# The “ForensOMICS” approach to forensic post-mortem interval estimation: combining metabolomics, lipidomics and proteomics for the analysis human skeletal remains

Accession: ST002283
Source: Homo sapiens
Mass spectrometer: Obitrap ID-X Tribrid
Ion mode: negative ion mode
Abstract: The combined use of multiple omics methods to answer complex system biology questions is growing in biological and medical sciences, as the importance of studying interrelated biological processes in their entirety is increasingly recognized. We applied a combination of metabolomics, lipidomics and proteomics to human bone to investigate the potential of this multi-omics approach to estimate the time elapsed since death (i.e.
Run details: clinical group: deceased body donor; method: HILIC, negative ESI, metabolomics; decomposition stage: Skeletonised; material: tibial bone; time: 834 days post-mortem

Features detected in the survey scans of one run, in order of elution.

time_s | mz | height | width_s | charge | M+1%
16 | 805.620 | 3.5e4 | 5 | - | -
64 | 726.384 | 3.8e4 | 22 | - | -
64 | 451.315 | 3.3e4 | 6 | - | -
84 | 354.029 | 2.8e4 | 8 | - | -
85 | 648.368 | 3.8e4 | 18 | - | -
86 | 369.084 | 5.3e4 | 8 | - | -
86 | 625.448 | 4.2e4 | 7 | - | -
86 | 397.087 | 3.2e4 | 10 | - | -
86 | 367.085 | 3.1e4 | 8 | - | -
87 | 617.353 | 1.0e5 | 10 | - | -
87 | 511.174 | 8.2e4 | 10 | 1 | 35
87 | 660.398 | 5.0e4 | 8 | - | -
87 | 377.248 | 3.6e4 | 7 | - | -
87 | 545.313 | 8.2e4 | 8 | 1 | 36
87 | 805.620 | 3.8e4 | 7 | 1 | 72
87 | 683.420 | 2.8e4 | 8 | - | -
88 | 451.308 | 4.8e4 | 10 | 1 | 40
88 | 641.374 | 4.3e4 | 10 | 1 | 54
88 | 494.150 | 3.3e4 | 8 | - | -
88 | 422.111 | 3.0e4 | 7 | - | -
88 | 463.325 | 2.8e4 | 10 | - | -
88 | 375.208 | 2.8e4 | 8 | - | -
89 | 421.278 | 4.6e4 | 8 | 1 | 26
89 | 763.573 | 3.2e4 | 9 | - | -
89 | 691.534 | 1.4e5 | 8 | 1 | 53
89 | 493.358 | 1.0e5 | 11 | 1 | 36
89 | 569.334 | 1.0e5 | 7 | 1 | 49
89 | 405.302 | 9.0e4 | 8 | 1 | 36
89 | 420.321 | 6.3e4 | 14 | - | -
89 | 377.299 | 5.9e4 | 8 | - | -
89 | 377.242 | 5.2e4 | 7 | - | -
89 | 600.373 | 5.0e4 | 7 | - | -
89 | 730.436 | 4.7e4 | 10 | - | -
89 | 377.294 | 4.0e4 | 8 | - | -
89 | 469.127 | 3.9e4 | 9 | 1 | 28
89 | 370.242 | 3.6e4 | 11 | - | -
90 | 618.351 | 5.2e4 | 7 | - | -
90 | 375.256 | 4.0e4 | 9 | - | -
90 | 536.197 | 3.7e4 | 13 | - | -
90 | 572.342 | 3.0e4 | 6 | - | -
91 | 438.287 | 6.2e4 | 13 | - | -
91 | 561.301 | 5.0e4 | 15 | - | -
91 | 1024.984 | 4.2e4 | 3 | - | -
91 | 411.268 | 3.0e4 | 13 | - | -
92 | 1154.534 | 3.7e4 | 8 | - | -
92 | 668.361 | 4.8e4 | 4 | - | -
92 | 760.524 | 4.3e4 | 4 | - | -
92 | 798.423 | 4.3e4 | 5 | - | -
93 | 447.255 | 1.4e5 | 7 | - | -
93 | 685.340 | 1.2e5 | 6 | 1 | 43
93 | 370.074 | 1.0e5 | 6 | - | -
93 | 473.289 | 6.9e4 | 5 | - | -
93 | 490.099 | 4.9e4 | 5 | - | -
93 | 1017.477 | 4.4e4 | 4 | - | -
93 | 756.376 | 4.2e4 | 4 | - | -
93 | 1024.472 | 4.2e4 | 4 | - | -
93 | 640.329 | 3.9e4 | 4 | - | -
93 | 983.456 | 3.5e4 | 5 | - | -
93 | 831.560 | 3.3e4 | 4 | - | -
93 | 432.992 | 3.2e4 | 4 | - | -
93 | 459.237 | 2.8e4 | 4 | - | -
93 | 473.253 | 1.1e5 | 8 | 1 | 31
93 | 996.474 | 5.4e4 | 5 | - | -
93 | 1078.507 | 5.0e4 | 6 | - | -
93 | 1166.545 | 4.3e4 | 5 | 1 | 110
93 | 1089.000 | 4.1e4 | 6 | - | -
93 | 1059.526 | 3.2e4 | 4 | - | -
94 | 386.968 | 6.0e4 | 6 | - | -
94 | 1061.498 | 5.9e4 | 3 | - | -
94 | 1100.518 | 4.1e4 | 5 | - | -
94 | 1132.529 | 4.1e4 | 3 | - | -
94 | 951.458 | 4.0e4 | 6 | - | -
94 | 911.421 | 3.5e4 | 4 | - | -
95 | 447.264 | 1.6e5 | 7 | - | -
95 | 579.161 | 9.1e4 | 7 | - | -
95 | 784.363 | 6.4e4 | 7 | 1 | 74
95 | 407.167 | 5.4e4 | 4 | - | -
95 | 947.458 | 5.4e4 | 4 | - | -
95 | 537.114 | 4.9e4 | 5 | - | -
95 | 1046.491 | 4.7e4 | 6 | - | -
95 | 699.320 | 4.5e4 | 4 | - | -
95 | 487.305 | 1.2e5 | 6 | - | -
95 | 585.326 | 8.2e4 | 3 | - | -
95 | 1069.489 | 7.3e4 | 6 | - | -
95 | 755.372 | 7.2e4 | 3 | - | -
95 | 638.323 | 5.3e4 | 5 | - | -
95 | 917.438 | 5.0e4 | 2 | - | -
95 | 1082.501 | 4.5e4 | 5 | - | -
95 | 968.949 | 3.1e4 | 4 | - | -
96 | 517.240 | 1.3e5 | 7 | - | -
96 | 759.521 | 9.8e4 | 6 | - | -
96 | 927.422 | 8.9e4 | 5 | - | -
96 | 912.418 | 8.2e4 | 8 | - | -
96 | 448.259 | 6.6e4 | 6 | - | -
96 | 709.360 | 6.4e4 | 6 | - | -
96 | 1108.528 | 5.9e4 | 6 | - | -
96 | 669.361 | 5.8e4 | 3 | - | -
96 | 819.434 | 5.3e4 | 5 | - | -
96 | 1088.500 | 5.2e4 | 6 | - | -
96 | 932.446 | 5.2e4 | 6 | - | -
96 | 904.453 | 4.7e4 | 3 | - | -
96 | 856.388 | 4.4e4 | 5 | - | -
96 | 1011.485 | 9.1e4 | 3 | - | -
96 | 692.303 | 6.3e4 | 4 | - | -
96 | 656.303 | 6.0e4 | 3 | - | -
96 | 771.365 | 5.8e4 | 3 | - | -
96 | 428.249 | 5.6e4 | 3 | - | -
96 | 1002.458 | 5.4e4 | 4 | - | -
96 | 619.257 | 5.2e4 | 5 | - | -
96 | 665.358 | 4.2e4 | 3 | - | -
97 | 710.313 | 1.3e5 | 7 | - | -
97 | 604.222 | 8.3e4 | 2 | - | -
97 | 465.174 | 8.1e4 | 6 | - | -
97 | 696.333 | 7.4e4 | 3 | - | -
97 | 1084.505 | 7.3e4 | 3 | - | -
97 | 682.412 | 7.1e4 | 5 | - | -
97 | 837.409 | 6.9e4 | 3 | - | -
97 | 851.425 | 6.2e4 | 4 | - | -
97 | 1053.492 | 5.9e4 | 4 | - | -
97 | 667.305 | 1.3e5 | 6 | - | -
97 | 554.256 | 1.3e5 | 5 | - | -
97 | 539.206 | 1.2e5 | 2 | - | -
97 | 821.413 | 1.1e5 | 6 | - | -
97 | 595.276 | 1.0e5 | 8 | - | -
97 | 641.325 | 1.0e5 | 6 | - | -
97 | 583.229 | 9.8e4 | 3 | - | -
97 | 555.313 | 8.8e4 | 8 | - | -
97 | 582.323 | 8.4e4 | 3 | - | -
97 | 814.371 | 7.8e4 | 7 | - | -
97 | 692.336 | 7.7e4 | 3 | - | -
97 | 655.306 | 7.7e4 | 6 | - | -
97 | 603.263 | 7.5e4 | 3 | - | -
97 | 710.347 | 7.4e4 | 8 | - | -
97 | 416.282 | 7.4e4 | 4 | - | -
97 | 720.330 | 6.6e4 | 3 | - | -
97 | 700.315 | 6.1e4 | 3 | - | -
97 | 844.381 | 5.9e4 | 3 | - | -
97 | 752.357 | 5.4e4 | 3 | - | -
97 | 688.290 | 5.3e4 | 4 | - | -
98 | 527.245 | 1.6e5 | 5 | - | -
98 | 665.290 | 1.6e5 | 5 | - | -
98 | 572.266 | 1.3e5 | 5 | - | -
98 | 651.310 | 1.3e5 | 5 | - | -
98 | 596.267 | 1.2e5 | 5 | - | -
98 | 481.204 | 1.2e5 | 4 | - | -
98 | 764.355 | 1.1e5 | 4 | - | -
98 | 881.413 | 1.1e5 | 6 | - | -
98 | 781.384 | 1.0e5 | 5 | - | -
98 | 622.354 | 1.0e5 | 8 | - | -
98 | 555.239 | 1.0e5 | 5 | - | -
98 | 556.273 | 1.0e5 | 6 | - | -
98 | 624.298 | 1.0e5 | 7 | - | -
98 | 610.282 | 1.0e5 | 6 | - | -
98 | 553.222 | 9.9e4 | 4 | - | -
98 | 640.291 | 9.9e4 | 3 | - | -
98 | 909.447 | 9.7e4 | 4 | - | -
98 | 669.319 | 9.6e4 | 4 | - | -
98 | 679.340 | 9.2e4 | 10 | - | -
98 | 582.251 | 9.0e4 | 6 | - | -
98 | 766.372 | 8.9e4 | 4 | - | -
98 | 623.278 | 8.1e4 | 3 | - | -
98 | 942.435 | 7.6e4 | 8 | - | -
98 | 633.296 | 7.1e4 | 5 | - | -
98 | 816.386 | 7.0e4 | 5 | - | -
98 | 740.394 | 6.9e4 | 8 | - | -
98 | 760.364 | 6.7e4 | 3 | - | -
98 | 698.349 | 6.6e4 | 5 | - | -
98 | 693.319 | 6.1e4 | 5 | - | -
98 | 607.283 | 6.0e4 | 4 | - | -
98 | 653.290 | 5.8e4 | 4 | - | -
98 | 482.148 | 4.0e4 | 2 | - | -
99 | 509.234 | 1.6e5 | 7 | 1 | 46
99 | 580.271 | 1.6e5 | 6 | - | -
99 | 616.350 | 1.5e5 | 5 | - | -
99 | 552.277 | 1.5e5 | 5 | - | -
99 | 564.276 | 1.4e5 | 6 | - | -
99 | 736.362 | 1.4e5 | 8 | - | -
99 | 471.219 | 1.3e5 | 5 | - | -
99 | 637.292 | 1.3e5 | 7 | - | -
99 | 479.224 | 1.3e5 | 5 | - | -
99 | 513.229 | 1.3e5 | 5 | - | -
99 | 482.185 | 1.2e5 | 3 | - | -
99 | 510.180 | 1.2e5 | 3 | - | -
99 | 658.397 | 1.2e5 | 6 | - | -
99 | 524.246 | 1.2e5 | 6 | - | -
99 | 544.310 | 1.2e5 | 8 | - | -
99 | 584.266 | 1.0e5 | 5 | - | -
99 | 621.298 | 1.0e5 | 7 | - | -
99 | 578.292 | 1.0e5 | 4 | - | -
99 | 734.346 | 9.8e4 | 8 | - | -
99 | 712.363 | 9.8e4 | 4 | - | -
99 | 609.299 | 9.4e4 | 9 | - | -
99 | 437.214 | 9.4e4 | 7 | - | -
99 | 541.224 | 9.3e4 | 4 | - | -
99 | 724.360 | 9.0e4 | 7 | - | -
99 | 583.344 | 8.9e4 | 11 | - | -
99 | 575.244 | 8.8e4 | 3 | - | -
99 | 430.192 | 8.0e4 | 5 | - | -
99 | 740.358 | 7.8e4 | 5 | - | -
99 | 598.318 | 7.5e4 | 11 | - | -
99 | 625.295 | 7.4e4 | 8 | - | -
99 | 551.245 | 6.9e4 | 5 | - | -
99 | 679.305 | 6.9e4 | 6 | - | -
99 | 624.260 | 6.7e4 | 2 | - | -
99 | 622.279 | 6.4e4 | 4 | - | -
99 | 729.357 | 6.4e4 | 8 | - | -
99 | 681.320 | 6.2e4 | 9 | - | -
99 | 795.401 | 5.5e4 | 5 | - | -
99 | 679.375 | 5.0e4 | 8 | - | -
99 | 746.344 | 4.9e4 | 4 | - | -
99 | 553.261 | 1.6e5 | 5 | - | -
99 | 468.208 | 1.6e5 | 5 | - | -
99 | 547.250 | 1.5e5 | 6 | - | -
99 | 439.193 | 1.5e5 | 5 | - | -
99 | 442.192 | 1.5e5 | 6 | - | -
99 | 525.229 | 1.4e5 | 5 | - | -
99 | 465.208 | 1.4e5 | 5 | - | -
99 | 610.319 | 1.4e5 | 6 | - | -
99 | 566.292 | 1.3e5 | 10 | - | -
99 | 353.065 | 1.3e5 | 5 | - | -
99 | 473.235 | 1.3e5 | 6 | - | -
99 | 580.308 | 1.3e5 | 7 | - | -
99 | 639.309 | 1.2e5 | 5 | - | -
99 | 537.265 | 1.2e5 | 8 | - | -
99 | 441.210 | 1.2e5 | 6 | - | -
99 | 454.192 | 1.2e5 | 5 | - | -
99 | 663.345 | 1.1e5 | 5 | - | -
99 | 469.205 | 1.1e5 | 5 | - | -
99 | 548.018 | 1.1e5 | 3 | - | -
99 | 398.166 | 1.1e5 | 5 | - | -
99 | 371.155 | 1.1e5 | 6 | - | -
99 | 606.323 | 1.1e5 | 8 | - | -
99 | 651.345 | 1.1e5 | 10 | - | -
99 | 608.260 | 1.1e5 | 4 | - | -
99 | 722.346 | 1.0e5 | 8 | - | -
99 | 581.353 | 1.0e5 | 4 | - | -
99 | 750.376 | 1.0e5 | 6 | - | -
99 | 366.176 | 9.8e4 | 5 | - | -
99 | 542.259 | 9.4e4 | 8 | - | -
99 | 891.423 | 8.3e4 | 6 | - | -
99 | 440.176 | 8.2e4 | 6 | - | -
99 | 710.382 | 8.1e4 | 4 | - | -
99 | 683.371 | 8.0e4 | 6 | - | -
99 | 471.256 | 7.8e4 | 5 | - | -
99 | 465.245 | 7.6e4 | 8 | - | -
99 | 626.315 | 7.5e4 | 4 | - | -
99 | 600.298 | 7.5e4 | 6 | - | -
99 | 694.351 | 7.3e4 | 8 | - | -
99 | 550.251 | 7.0e4 | 2 | - | -
99 | 896.443 | 6.9e4 | 4 | - | -
99 | 511.214 | 6.6e4 | 5 | - | -
99 | 635.317 | 6.5e4 | 5 | - | -
99 | 722.383 | 6.3e4 | 8 | - | -
99 | 614.316 | 6.3e4 | 5 | - | -
99 | 456.190 | 6.2e4 | 4 | - | -
99 | 352.161 | 5.7e4 | 5 | - | -
100 | 608.304 | 1.6e5 | 4 | - | -
100 | 555.276 | 1.6e5 | 8 | - | -
100 | 667.339 | 1.6e5 | 5 | - | -
100 | 526.263 | 1.5e5 | 6 | - | -
100 | 408.187 | 1.5e5 | 4 | - | -
100 | 356.192 | 1.5e5 | 4 | - | -
100 | 439.229 | 1.5e5 | 4 | - | -
100 | 493.240 | 1.5e5 | 6 | - | -
100 | 354.176 | 1.5e5 | 4 | - | -
100 | 541.261 | 1.5e5 | 5 | - | -
100 | 557.292 | 1.4e5 | 5 | - | -
100 | 400.182 | 1.4e5 | 5 | - | -
100 | 456.208 | 1.4e5 | 7 | - | -
100 | 401.166 | 1.4e5 | 5 | - | -
100 | 622.320 | 1.4e5 | 6 | - | -
100 | 623.314 | 1.4e5 | 5 | - | -
100 | 428.176 | 1.3e5 | 5 | - | -
100 | 484.202 | 1.3e5 | 5 | - | -
100 | 665.325 | 1.3e5 | 8 | - | -
100 | 584.303 | 1.3e5 | 5 | - | -
100 | 486.218 | 1.2e5 | 4 | - | -
100 | 637.326 | 1.2e5 | 13 | - | -
100 | 655.340 | 1.2e5 | 6 | - | -
100 | 529.261 | 1.2e5 | 6 | - | -
100 | 594.323 | 1.2e5 | 10 | - | -
100 | 357.140 | 1.2e5 | 4 | - | -
100 | 642.344 | 1.1e5 | 5 | - | -
100 | 764.393 | 1.1e5 | 5 | - | -
100 | 612.333 | 1.1e5 | 7 | - | -
100 | 499.214 | 1.1e5 | 5 | - | -
100 | 695.335 | 1.1e5 | 5 | - | -
100 | 558.289 | 1.1e5 | 4 | - | -
100 | 786.376 | 1.1e5 | 7 | - | -
100 | 790.371 | 1.0e5 | 5 | - | -
100 | 478.227 | 1.0e5 | 5 | - | -
100 | 521.234 | 9.8e4 | 6 | - | -
100 | 606.287 | 9.7e4 | 5 | - | -
100 | 566.256 | 9.5e4 | 6 | - | -
100 | 649.329 | 9.1e4 | 6 | - | -
100 | 451.229 | 9.0e4 | 6 | - | -
100 | 536.281 | 8.8e4 | 4 | - | -
100 | 703.340 | 8.7e4 | 6 | - | -
100 | 413.165 | 8.6e4 | 3 | - | -
100 | 522.231 | 8.4e4 | 5 | - | -
100 | 487.250 | 8.4e4 | 8 | - | -
100 | 752.394 | 8.1e4 | 5 | - | -
100 | 425.214 | 7.9e4 | 6 | - | -
100 | 663.309 | 7.8e4 | 7 | - | -
100 | 569.255 | 7.7e4 | 4 | - | -
100 | 708.367 | 7.4e4 | 3 | - | -
100 | 515.225 | 7.3e4 | 4 | - | -
100 | 544.273 | 6.8e4 | 8 | - | -
100 | 565.259 | 6.7e4 | 4 | - | -
100 | 496.239 | 6.3e4 | 8 | - | -
100 | 661.291 | 5.9e4 | 6 | - | -
100 | 423.199 | 5.7e4 | 6 | - | -
100 | 549.228 | 5.4e4 | 6 | - | -
100 | 353.228 | 1.5e5 | 5 | - | -
100 | 424.182 | 1.4e5 | 6 | - | -
100 | 416.213 | 1.4e5 | 4 | - | -
100 | 370.207 | 1.4e5 | 4 | - | -
100 | 540.278 | 1.3e5 | 6 | - | -
100 | 458.224 | 1.3e5 | 5 | - | -
100 | 598.282 | 1.2e5 | 6 | - | -
100 | 738.377 | 1.1e5 | 9 | - | -
100 | 396.223 | 1.1e5 | 5 | - | -
100 | 353.145 | 1.1e5 | 5 | - | -
100 | 677.324 | 1.0e5 | 8 | - | -
100 | 569.292 | 1.0e5 | 5 | - | -
100 | 627.309 | 9.1e4 | 6 | - | -
100 | 397.171 | 8.8e4 | 6 | - | -
100 | 697.350 | 8.6e4 | 6 | - | -
100 | 669.354 | 8.1e4 | 7 | - | -
100 | 833.416 | 8.0e4 | 11 | - | -
100 | 415.181 | 7.7e4 | 5 | - | -
100 | 498.218 | 7.7e4 | 4 | - | -
100 | 654.343 | 7.4e4 | 6 | - | -
100 | 823.430 | 6.7e4 | 5 | - | -
100 | 793.385 | 6.4e4 | 7 | - | -
100 | 417.197 | 6.1e4 | 9 | - | -
101 | 527.281 | 1.6e5 | 6 | 1 | 43
101 | 468.244 | 1.5e5 | 6 | - | -
101 | 507.255 | 1.5e5 | 5 | - | -
101 | 605.108 | 1.5e5 | 5 | - | -
101 | 385.171 | 1.4e5 | 5 | - | -
101 | 400.218 | 1.3e5 | 5 | - | -
101 | 681.355 | 1.3e5 | 6 | - | -
101 | 543.276 | 1.2e5 | 5 | - | -
101 | 654.107 | 1.2e5 | 4 | - | -
101 | 430.229 | 1.1e5 | 8 | - | -
101 | 359.192 | 1.1e5 | 7 | - | -
101 | 634.317 | 1.0e5 | 6 | - | -
101 | 500.234 | 1.0e5 | 6 | - | -
101 | 624.333 | 9.9e4 | 5 | - | -
101 | 594.287 | 9.9e4 | 7 | - | -
101 | 592.307 | 9.8e4 | 9 | - | -
101 | 354.127 | 9.8e4 | 4 | - | -
101 | 572.302 | 9.7e4 | 3 | - | -
101 | 541.297 | 9.2e4 | 5 | - | -
101 | 505.241 | 8.9e4 | 4 | - | -
101 | 556.309 | 8.9e4 | 7 | - | -
101 | 459.183 | 8.2e4 | 5 | - | -
101 | 683.336 | 8.1e4 | 6 | - | -
101 | 434.201 | 7.0e4 | 5 | - | -
101 | 529.240 | 7.0e4 | 4 | - | -
101 | 567.276 | 6.8e4 | 5 | - | -
101 | 739.397 | 6.8e4 | 4 | - | -
101 | 502.228 | 6.7e4 | 4 | - | -
101 | 388.182 | 6.6e4 | 8 | - | -
101 | 443.192 | 5.5e4 | 5 | - | -
102 | 513.266 | 1.5e5 | 7 | - | -
102 | 353.181 | 1.5e5 | 6 | - | -
102 | 367.160 | 1.5e5 | 6 | - | -
102 | 381.176 | 1.3e5 | 6 | - | -
102 | 453.245 | 1.3e5 | 6 | - | -
102 | 470.223 | 1.2e5 | 6 | - | -
102 | 438.234 | 1.1e5 | 11 | - | -
102 | 653.361 | 1.1e5 | 9 | - | -
102 | 486.255 | 1.1e5 | 4 | - | -
102 | 523.287 | 1.0e5 | 7 | - | -
102 | 387.187 | 1.0e5 | 5 | - | -
102 | 385.207 | 1.0e5 | 9 | - | -
102 | 501.266 | 1.0e5 | 5 | - | -
102 | 384.224 | 9.6e4 | 6 | - | -
102 | 450.233 | 9.4e4 | 6 | - | -
102 | 629.325 | 9.1e4 | 6 | - | -
102 | 549.265 | 8.9e4 | 6 | - | -
102 | 534.316 | 8.9e4 | 4 | - | -
102 | 512.251 | 8.9e4 | 7 | - | -
102 | 488.213 | 8.6e4 | 6 | - | -
102 | 493.276 | 8.5e4 | 6 | - | -
102 | 551.282 | 8.2e4 | 5 | - | -
102 | 388.218 | 7.7e4 | 4 | - | -
102 | 472.219 | 7.7e4 | 6 | - | -
102 | 436.181 | 7.5e4 | 6 | - | -
102 | 386.203 | 7.3e4 | 7 | - | -
102 | 410.239 | 7.0e4 | 7 | - | -
102 | 352.197 | 6.8e4 | 8 | - | -
102 | 451.266 | 6.7e4 | 5 | - | -
102 | 425.250 | 6.2e4 | 5 | - | -
102 | 464.212 | 6.0e4 | 9 | - | -
102 | 469.276 | 6.0e4 | 8 | - | -
102 | 441.195 | 5.8e4 | 5 | - | -
102 | 530.221 | 5.5e4 | 4 | - | -
